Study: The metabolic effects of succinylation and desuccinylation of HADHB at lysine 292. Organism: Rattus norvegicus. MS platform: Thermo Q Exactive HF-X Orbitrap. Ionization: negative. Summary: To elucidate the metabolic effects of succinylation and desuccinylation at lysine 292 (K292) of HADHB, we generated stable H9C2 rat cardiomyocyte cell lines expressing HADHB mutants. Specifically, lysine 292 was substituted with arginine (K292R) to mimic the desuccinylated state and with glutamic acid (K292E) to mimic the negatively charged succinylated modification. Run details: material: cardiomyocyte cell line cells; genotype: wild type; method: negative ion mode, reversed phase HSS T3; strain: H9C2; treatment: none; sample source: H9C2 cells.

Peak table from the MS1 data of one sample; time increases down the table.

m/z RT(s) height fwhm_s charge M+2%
94.9796 354 1.4e6 6 - -
102.0550 354 1.2e6 8 - -
846.6252 354 1.2e6 12 - -
219.1388 355 1.9e6 6 - -
342.2461 355 1.7e6 17 - -
135.8938 355 1.3e6 20 - -
546.2814 355 1.2e6 17 - -
465.3152 355 1.1e6 11 - -
141.0910 355 3.7e6 9 - -
289.0875 355 2.5e6 3 - -
496.2688 355 1.8e6 36 - -
219.1021 356 5.9e6 3 - -
818.5930 356 5.3e6 18 - -
816.5762 356 2.4e6 18 - -
447.1325 356 1.6e6 8 - -
127.0755 357 2.4e6 6 - -
283.2039 357 2.3e6 4 - -
840.5749 357 1.3e6 20 - -
229.0865 358 2.7e6 4 - -
291.1232 358 2.6e6 6 - -
173.0813 358 1.5e6 25 - -
392.1196 358 1.4e6 19 - -
531.2604 358 2.7e6 6 - -
187.1333 358 2.5e6 11 - -
860.6018 359 6.2e6 4 - -
91.5164 359 5.9e6 3 - -
102.8292 359 5.2e6 5 - -
91.7358 359 4.2e6 3 - -
118.9257 359 4.1e6 56 - -
511.2271 359 3.8e6 5 - -
91.6280 359 3.8e6 3 - -
205.9014 359 3.6e6 2 - -
103.0760 359 3.0e6 5 - -
501.3401 359 2.0e6 5 - -
103.0800 359 1.9e6 6 - -
111.8197 359 1.3e6 4 - -
151.0614 359 1.1e6 40 - -
325.2012 360 5.8e6 5 - -
861.5891 360 5.4e6 4 1 -
407.2789 360 4.5e6 5 - -
223.1330 360 3.8e6 6 - -
529.2417 360 2.9e6 5 - -
530.2431 360 2.1e6 3 - -
446.2750 360 1.5e6 4 - -
191.0198 360 1.2e6 4 - -
372.2208 360 1.2e6 5 - -
229.1806 361 3.6e6 5 - -
192.1027 361 3.6e6 4 - -
229.2140 361 1.1e6 12 - -
249.1128 361 4.8e6 7 - -
469.2622 361 3.8e6 8 1 48
401.2105 361 2.8e6 6 - -
133.0647 361 2.8e6 5 - -
89.0266 361 1.5e6 7 - -
171.0655 361 9.7e5 32 - -
557.4284 362 3.6e6 3 - -
155.8648 362 3.2e6 54 - -
99.9247 362 2.5e6 108 - -
395.2007 362 2.3e6 8 - -
239.0472 362 2.2e6 10 - -
311.2111 362 1.8e6 5 - -
92.9268 362 1.6e6 6 - -
169.0857 362 1.3e6 28 - -
171.0269 362 1.2e6 11 - -
166.0500 362 9.1e5 17 - -
309.1702 363 5.0e6 9 - -
239.1641 363 3.7e6 8 - -
265.1649 363 2.8e6 4 - -
96.9725 363 1.6e6 3 - -
151.0249 363 1.4e6 16 - -
112.9362 363 1.3e6 11 - -
556.4190 364 5.1e6 5 - -
239.0760 364 4.7e6 44 - -
153.8676 364 4.2e6 26 - -
229.1437 364 3.2e6 7 - -
255.1597 364 2.7e6 6 - -
350.1092 364 1.7e6 8 - -
149.0089 364 1.3e6 3 - -
178.9713 364 1.2e6 4 - -
217.0023 364 1.2e6 11 - -
91.0210 364 1.2e6 5 - -
88.0030 364 1.1e6 20 - -
342.2461 364 1.4e6 23 - -
244.0357 364 1.3e6 4 - -
320.0721 364 1.2e6 4 - -
426.0203 364 9.4e5 7 - -
85.0283 364 8.9e5 19 - -
738.5361 364 8.3e5 5 - -
98.0236 364 7.3e5 21 - -
265.1442 365 4.6e6 5 - -
287.2229 365 2.7e6 6 - -
155.0008 365 1.6e6 20 - -
99.0077 365 1.5e6 11 - -
239.0810 365 1.3e6 9 - -
130.0499 365 1.3e6 7 - -
172.1053 365 8.0e5 17 - -
201.1125 365 7.2e5 16 - -
179.0342 365 7.0e5 18 - -
207.1021 366 5.6e6 5 - -
194.1179 366 2.6e6 7 - -
